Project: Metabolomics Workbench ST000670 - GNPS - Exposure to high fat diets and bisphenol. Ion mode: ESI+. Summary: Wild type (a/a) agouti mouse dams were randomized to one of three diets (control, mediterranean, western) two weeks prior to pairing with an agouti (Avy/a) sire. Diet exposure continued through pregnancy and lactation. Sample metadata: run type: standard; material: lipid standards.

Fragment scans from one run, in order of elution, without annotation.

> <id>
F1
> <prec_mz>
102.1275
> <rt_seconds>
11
<60.042, 100>,<60.079, 25>

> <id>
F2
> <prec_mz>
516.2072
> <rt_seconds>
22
<104.986, 10>,<186.984, 62>,<187.986, 29>,<268.981, 100>,<269.985, 88>,<350.981, 7>,<351.983, 16>,<355.262, 2>,<432.977, 18>,<433.981, 76>

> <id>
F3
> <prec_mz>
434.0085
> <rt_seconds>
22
<104.992, 25>,<105.996, 6>,<186.994, 67>,<187.997, 41>,<262.980, 51>,<268.997, 75>,<270.001, 100>,<270.090, 4>,<344.984, 75>,<352.007, 6>,
<426.986, 14>,<427.180, 3>,<427.282, 3>,<434.007, 51>

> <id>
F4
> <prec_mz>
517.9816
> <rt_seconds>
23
<186.994, 64>,<187.998, 32>,<262.980, 15>,<268.997, 100>,<270.000, 59>,<271.971, 24>,<293.953, 6>,<344.981, 25>,<426.985, 11>,<432.999, 16>,
<434.003, 33>,<434.251, 7>,<435.982, 20>,<517.986, 68>

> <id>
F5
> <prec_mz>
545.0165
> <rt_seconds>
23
<135.002, 63>,<186.994, 18>,<202.970, 18>,<217.080, 11>,<268.997, 38>,<284.971, 55>,<299.007, 100>,<367.071, 11>,<448.976, 20>,<463.012, 48>,
<515.003, 11>,<530.983, 22>,<531.393, 14>,<545.017, 73>

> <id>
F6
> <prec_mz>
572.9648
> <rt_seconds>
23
<135.003, 21>,<186.993, 31>,<244.954, 18>,<268.999, 52>,<299.008, 100>,<408.967, 17>,<432.997, 15>,<448.979, 14>,<463.014, 57>,<490.963, 18>,
<545.014, 79>,<545.140, 21>,<545.401, 32>,<572.965, 45>

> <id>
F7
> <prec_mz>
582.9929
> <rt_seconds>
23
<186.994, 34>,<244.957, 23>,<268.997, 100>,<299.003, 15>,<299.015, 19>,<418.981, 20>,<433.001, 23>,<486.920, 16>,<501.001, 26>,<515.015, 24>,
<545.020, 14>,<545.289, 17>,<572.958, 18>,<582.992, 15>

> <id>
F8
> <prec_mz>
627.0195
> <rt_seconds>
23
<135.001, 37>,<186.994, 24>,<268.995, 53>,<299.007, 78>,<433.003, 41>,<463.012, 34>,<515.007, 33>,<517.984, 18>,<545.014, 38>,<545.089, 30>,
<583.289, 15>,<583.398, 26>,<600.465, 75>,<627.016, 100>

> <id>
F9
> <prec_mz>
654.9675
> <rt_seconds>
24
<135.001, 25>,<186.994, 30>,<244.952, 27>,<268.999, 100>,<299.011, 98>,<463.013, 58>,<515.005, 34>,<545.014, 34>,<627.004, 21>,<627.027, 33>,
<627.095, 21>,<627.128, 23>,<627.259, 52>,<627.352, 42>

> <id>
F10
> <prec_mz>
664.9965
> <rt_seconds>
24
<186.989, 22>,<268.999, 100>,<293.979, 26>,<433.002, 26>,<500.987, 50>,<515.002, 31>,<573.108, 24>,<627.015, 80>,<627.368, 31>,<650.970, 25>,
<655.296, 38>,<655.338, 38>,<655.370, 57>,<664.997, 51>

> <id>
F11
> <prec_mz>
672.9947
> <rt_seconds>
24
<262.981, 25>,<268.995, 13>,<344.985, 100>,<350.991, 6>,<426.983, 17>,<500.989, 5>,<508.989, 72>,<515.002, 4>,<590.982, 9>,<655.400, 5>,
<664.968, 3>,<664.997, 3>,<665.424, 8>,<672.993, 84>

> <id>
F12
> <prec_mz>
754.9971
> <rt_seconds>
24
<262.979, 26>,<268.995, 4>,<344.984, 100>,<348.353, 2>,<414.957, 3>,<426.986, 16>,<433.002, 4>,<508.988, 54>,<514.998, 3>,<590.983, 23>,
<665.466, 3>,<672.995, 38>,<673.294, 25>,<755.001, 31>

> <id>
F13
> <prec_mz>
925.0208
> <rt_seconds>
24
<262.981, 22>,<268.993, 7>,<344.986, 100>,<508.988, 69>,<515.010, 19>,<590.988, 53>,<597.013, 9>,<633.012, 9>,<672.997, 39>,<679.008, 12>,
<754.906, 10>,<754.987, 15>,<755.004, 17>,<925.020, 45>

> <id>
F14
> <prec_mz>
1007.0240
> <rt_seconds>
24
<344.983, 55>,<426.988, 37>,<433.008, 58>,<508.994, 100>,<515.000, 75>,<672.990, 20>,<673.314, 20>,<679.024, 20>,<754.990, 38>,<805.082, 29>,
<868.789, 22>,<925.036, 69>,<925.429, 31>,<1007.018, 40>

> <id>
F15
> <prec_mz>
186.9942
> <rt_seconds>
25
<74.097, 18>,<104.992, 100>,<186.994, 19>

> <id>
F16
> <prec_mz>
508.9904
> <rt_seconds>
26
<186.997, 12>,<187.096, 5>,<189.095, 7>,<226.989, 5>,<262.979, 49>,<268.997, 22>,<344.984, 100>,<397.041, 8>,<402.915, 8>,<426.989, 11>,
<433.003, 14>,<433.238, 29>,<433.286, 4>,<446.879, 7>

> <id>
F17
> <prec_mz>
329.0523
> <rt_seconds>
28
<60.057, 7>,<98.985, 6>,<102.134, 4>,<104.995, 7>,<128.951, 11>,<143.050, 3>,<157.056, 4>,<162.930, 2>,<229.104, 8>,<247.004, 3>,
<270.148, 5>,<294.211, 9>,<312.225, 7>,<329.052, 100>

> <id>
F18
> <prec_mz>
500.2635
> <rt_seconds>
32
<59.051, 14>,<105.071, 7>,<117.091, 12>,<121.065, 4>,<175.133, 20>,<233.173, 16>,<291.214, 6>,<349.253, 4>,<387.180, 34>,<425.310, 3>,
<474.252, 5>,<483.350, 100>,<486.285, 79>,<500.257, 26>

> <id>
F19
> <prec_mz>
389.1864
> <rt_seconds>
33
<105.069, 70>,<106.073, 34>,<107.075, 4>,<121.064, 9>,<122.068, 16>,<220.966, 8>,<228.192, 6>,<228.208, 10>,<268.125, 8>,<269.157, 8>,
<302.970, 4>,<305.901, 7>,<369.173, 30>,<389.184, 100>

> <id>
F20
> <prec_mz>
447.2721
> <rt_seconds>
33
<59.062, 100>,<60.058, 54>,<60.083, 27>,<105.071, 17>,<106.075, 9>,<119.047, 6>,<121.066, 9>,<220.964, 5>,<387.183, 15>,<388.185, 56>,
<389.184, 16>,<389.248, 23>,<430.118, 8>,<430.194, 28>

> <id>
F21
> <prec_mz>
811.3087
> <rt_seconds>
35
<409.160, 100>,<425.133, 58>,<795.328, 18>,<811.311, 5>

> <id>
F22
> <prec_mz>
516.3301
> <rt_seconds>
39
<101.108, 2>,<102.128, 32>,<415.208, 2>,<453.165, 3>,<473.263, 100>,<516.329, 59>

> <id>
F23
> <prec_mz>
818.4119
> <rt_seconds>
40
<119.087, 13>,<135.081, 3>,<233.177, 3>,<267.125, 2>,<281.137, 6>,<387.180, 25>,<397.196, 5>,<404.208, 16>,<415.212, 100>,<432.238, 50>,
<516.325, 5>,<599.438, 24>,<616.460, 80>,<818.406, 22>

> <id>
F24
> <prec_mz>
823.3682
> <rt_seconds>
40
<267.119, 2>,<387.181, 10>,<404.207, 3>,<409.162, 25>,<415.211, 45>,<432.237, 15>,<437.192, 100>,<599.441, 2>,<616.462, 8>,<818.373, 4>,
<818.408, 8>,<823.359, 30>

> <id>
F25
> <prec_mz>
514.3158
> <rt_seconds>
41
<83.087, 1>,<99.092, 1>,<100.112, 12>,<119.085, 7>,<135.080, 1>,<225.195, 3>,<281.137, 2>,<415.210, 15>,<472.175, 1>,<512.672, 1>,
<514.315, 100>

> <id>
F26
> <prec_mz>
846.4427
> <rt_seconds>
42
<119.085, 10>,<135.080, 2>,<281.139, 7>,<415.211, 100>,<432.237, 50>,<657.478, 4>,<674.501, 20>,<846.439, 29>

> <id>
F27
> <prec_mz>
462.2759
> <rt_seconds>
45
<119.085, 30>,<120.088, 19>,<121.092, 6>,<135.079, 14>,<136.084, 7>,<281.136, 6>,<282.140, 3>,<283.143, 5>,<415.209, 52>,<416.214, 11>,
<417.216, 66>,<445.119, 4>,<460.267, 55>,<462.274, 100>

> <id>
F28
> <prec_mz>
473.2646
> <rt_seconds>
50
<59.062, 39>,<59.092, 2>,<135.117, 4>,<151.096, 3>,<153.126, 2>,<191.179, 12>,<209.185, 4>,<341.254, 2>,<341.272, 3>,<357.147, 2>,
<376.226, 2>,<376.307, 20>,<449.172, 2>,<473.262, 100>

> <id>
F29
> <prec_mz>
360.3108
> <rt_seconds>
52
<105.033, 6>,<135.116, 5>,<163.075, 64>,<172.943, 2>,<191.178, 12>,<232.966, 5>,<250.973, 12>,<256.942, 3>,<292.985, 3>,<294.972, 3>,
<337.234, 37>,<343.103, 4>,<343.157, 11>,<360.310, 100>

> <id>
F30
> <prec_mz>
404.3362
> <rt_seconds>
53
<105.070, 9>,<121.065, 14>,<135.115, 6>,<147.065, 4>,<151.096, 4>,<163.075, 11>,<191.178, 18>,<250.974, 5>,<267.121, 8>,<297.245, 6>,
<343.147, 6>,<360.311, 36>,<387.176, 47>,<404.335, 100>

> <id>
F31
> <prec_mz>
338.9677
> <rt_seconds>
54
<98.975, 22>,<158.996, 8>,<177.007, 25>,<195.018, 25>,<198.989, 11>,<237.027, 23>,<256.959, 13>,<257.186, 11>,<274.975, 43>,<279.075, 14>,
<292.987, 100>,<297.180, 18>,<335.046, 11>,<338.964, 75>

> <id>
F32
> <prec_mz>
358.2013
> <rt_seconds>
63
<91.056, 5>,<149.023, 14>,<205.085, 9>,<247.052, 8>,<256.965, 12>,<274.975, 37>,<292.985, 97>,<297.987, 4>,<306.998, 4>,<313.143, 24>,
<316.003, 4>,<335.032, 9>,<341.093, 100>,<358.201, 48>

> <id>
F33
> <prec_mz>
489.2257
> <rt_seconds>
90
<105.069, 21>,<119.047, 10>,<249.110, 10>,<340.985, 4>,<345.196, 4>,<369.170, 17>,<383.147, 7>,<383.160, 6>,<384.919, 4>,<402.921, 7>,
<428.863, 10>,<447.010, 3>,<472.314, 7>,<489.223, 100>

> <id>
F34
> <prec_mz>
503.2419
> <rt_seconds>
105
<105.070, 9>,<119.085, 24>,<133.064, 5>,<249.112, 4>,<263.134, 5>,<292.990, 3>,<338.965, 9>,<341.230, 4>,<356.976, 4>,<383.145, 3>,
<383.180, 4>,<416.950, 3>,<420.971, 12>,<503.242, 100>

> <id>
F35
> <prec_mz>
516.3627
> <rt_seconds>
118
<104.107, 4>,<125.001, 7>,<184.073, 79>,<258.109, 2>,<327.288, 12>,<333.297, 2>,<413.261, 4>,<433.273, 3>,<457.288, 41>,<492.345, 22>,
<510.354, 39>,<516.362, 100>

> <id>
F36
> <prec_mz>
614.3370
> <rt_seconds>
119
<184.073, 16>,<327.288, 3>,<451.217, 13>,<473.262, 23>,<492.343, 11>,<510.353, 100>,<532.333, 55>,<554.314, 6>,<568.404, 6>,<614.335, 42>

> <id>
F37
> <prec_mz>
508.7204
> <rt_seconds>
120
<104.106, 20>,<147.116, 5>,<184.075, 92>,<262.974, 28>,<492.342, 100>

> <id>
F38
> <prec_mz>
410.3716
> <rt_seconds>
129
<59.062, 61>,<101.058, 2>,<115.075, 3>,<132.141, 2>,<149.023, 22>,<150.030, 2>,<167.034, 3>,<262.978, 2>,<352.325, 6>,<391.283, 5>,
<393.255, 2>,<393.282, 6>,<393.317, 4>,<410.372, 100>

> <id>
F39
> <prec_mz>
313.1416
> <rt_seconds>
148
<91.055, 50>,<121.029, 4>,<123.081, 3>,<142.085, 3>,<149.022, 100>,<205.086, 30>,<212.116, 3>,<212.136, 3>,<242.247, 4>,<268.168, 7>,
<289.951, 8>,<296.188, 3>,<307.963, 4>,<313.143, 40>

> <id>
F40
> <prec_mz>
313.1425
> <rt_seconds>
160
<59.063, 4>,<88.112, 4>,<91.055, 59>,<139.112, 3>,<149.023, 100>,<154.096, 3>,<205.085, 23>,<212.096, 3>,<212.138, 6>,<295.175, 3>,
<295.214, 8>,<296.153, 4>,<296.197, 6>,<307.960, 9>

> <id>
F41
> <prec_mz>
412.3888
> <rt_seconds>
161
<59.062, 70>,<87.045, 3>,<88.113, 3>,<117.089, 2>,<175.132, 5>,<221.151, 2>,<233.176, 3>,<313.141, 4>,<325.287, 3>,<367.266, 2>,
<395.199, 3>,<395.265, 34>,<395.391, 3>,<412.390, 100>

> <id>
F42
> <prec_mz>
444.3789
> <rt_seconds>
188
<59.062, 79>,<228.195, 7>,<244.190, 7>,<315.178, 7>,<327.220, 7>,<328.225, 17>,<342.249, 8>,<345.237, 6>,<346.234, 10>,<360.247, 9>,
<384.253, 8>,<431.260, 13>,<431.388, 28>,<444.375, 100>

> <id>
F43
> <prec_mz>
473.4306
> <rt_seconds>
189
<88.078, 15>,<88.112, 85>,<327.215, 9>,<328.231, 9>,<342.244, 18>,<346.235, 15>,<413.263, 9>,<413.282, 13>,<427.298, 6>,<444.271, 25>,
<444.318, 14>,<444.342, 11>,<444.380, 100>,<473.425, 72>

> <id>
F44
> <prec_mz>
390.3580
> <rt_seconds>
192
<149.023, 7>,<152.060, 4>,<229.178, 5>,<263.233, 14>,<316.230, 8>,<327.074, 9>,<327.289, 73>,<330.241, 15>,<349.053, 10>,<355.262, 7>,
<355.289, 13>,<373.229, 4>,<373.310, 11>,<390.355, 100>

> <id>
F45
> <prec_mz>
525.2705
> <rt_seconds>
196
<213.004, 7>,<367.283, 3>,<369.288, 31>,<391.213, 11>,<405.231, 4>,<409.223, 8>,<423.239, 3>,<465.248, 100>,<469.234, 3>,<525.268, 30>

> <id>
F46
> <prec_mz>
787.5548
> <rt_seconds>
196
<309.212, 2>,<327.220, 12>,<345.230, 10>,<383.246, 7>,<401.257, 8>,<443.267, 95>,<461.277, 4>,<465.248, 10>,<503.318, 2>,<525.267, 3>,
<635.488, 8>,<653.499, 8>,<727.538, 37>,<787.559, 100>

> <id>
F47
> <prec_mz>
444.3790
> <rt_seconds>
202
<59.062, 84>,<59.083, 2>,<244.189, 2>,<315.178, 3>,<327.221, 2>,<328.222, 5>,<346.233, 6>,<384.251, 2>,<399.244, 6>,<427.306, 7>,
<444.378, 100>

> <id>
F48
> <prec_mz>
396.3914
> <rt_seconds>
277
<59.062, 61>,<338.340, 7>,<351.346, 2>,<360.323, 100>,<396.393, 18>

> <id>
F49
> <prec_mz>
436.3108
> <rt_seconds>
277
<71.087, 3>,<113.132, 4>,<149.023, 100>,<167.033, 19>,<261.151, 5>,<279.159, 14>,<360.324, 5>,<376.288, 4>,<391.284, 81>,<392.281, 7>,
<394.298, 53>,<396.394, 5>,<412.309, 6>,<436.309, 96>

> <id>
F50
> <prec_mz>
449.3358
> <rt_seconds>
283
<59.063, 56>,<121.029, 3>,<149.023, 100>,<167.032, 6>,<279.158, 7>,<391.285, 14>,<449.336, 26>

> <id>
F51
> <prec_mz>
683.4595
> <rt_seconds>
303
<59.062, 10>,<225.053, 1>,<385.288, 3>,<505.357, 2>,<563.283, 2>,<623.305, 1>,<623.336, 1>,<625.409, 14>,<670.465, 53>,<683.458, 100>

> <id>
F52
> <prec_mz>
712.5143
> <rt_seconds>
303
<88.112, 15>,<670.447, 2>,<670.477, 4>,<683.459, 72>,<683.524, 2>,<712.511, 100>

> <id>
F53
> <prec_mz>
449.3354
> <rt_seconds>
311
<59.062, 100>,<149.022, 11>,<279.157, 4>,<391.282, 26>,<413.263, 2>,<419.306, 2>,<436.287, 3>,<436.343, 23>,<449.335, 64>

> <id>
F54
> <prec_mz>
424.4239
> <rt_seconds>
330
<59.062, 100>,<89.064, 2>,<101.059, 3>,<133.093, 3>,<177.111, 4>,<239.148, 13>,<337.214, 2>,<364.195, 7>,<366.369, 3>,<407.340, 17>,
<411.275, 5>,<411.311, 3>,<411.432, 14>,<424.423, 46>

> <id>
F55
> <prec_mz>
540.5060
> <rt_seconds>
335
<59.063, 12>,<327.205, 3>,<427.374, 3>,<504.436, 100>,<540.513, 31>

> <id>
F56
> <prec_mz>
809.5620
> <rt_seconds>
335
<355.068, 4>,<371.099, 4>,<429.088, 2>,<445.118, 2>,<579.533, 100>,<613.512, 3>,<776.225, 10>,<792.537, 8>,<809.561, 19>

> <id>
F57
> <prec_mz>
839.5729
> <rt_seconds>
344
<579.534, 100>,<822.547, 10>,<839.573, 15>

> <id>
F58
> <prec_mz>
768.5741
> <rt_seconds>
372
<516.513, 2>,<556.504, 61>,<579.530, 10>,<580.531, 4>,<581.538, 13>,<582.542, 7>,<583.544, 18>,<680.496, 79>,<681.497, 2>,<739.569, 100>,
<740.571, 5>,<768.565, 46>

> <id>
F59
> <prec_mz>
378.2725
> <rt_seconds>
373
<118.923, 13>,<154.939, 13>,<162.946, 13>,<180.959, 29>,<184.072, 25>,<198.967, 37>,<216.977, 83>,<241.020, 15>,<258.036, 22>,<264.268, 100>,
<274.976, 22>,<293.990, 32>,<361.307, 26>,<378.276, 37>

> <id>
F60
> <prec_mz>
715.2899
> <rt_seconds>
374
<154.943, 7>,<184.073, 62>,<198.962, 27>,<216.976, 7>,<258.042, 9>,<259.025, 9>,<264.264, 32>,<325.235, 15>,<344.250, 10>,<378.373, 21>,
<407.295, 27>,<432.212, 50>,<554.460, 100>,<667.464, 14>
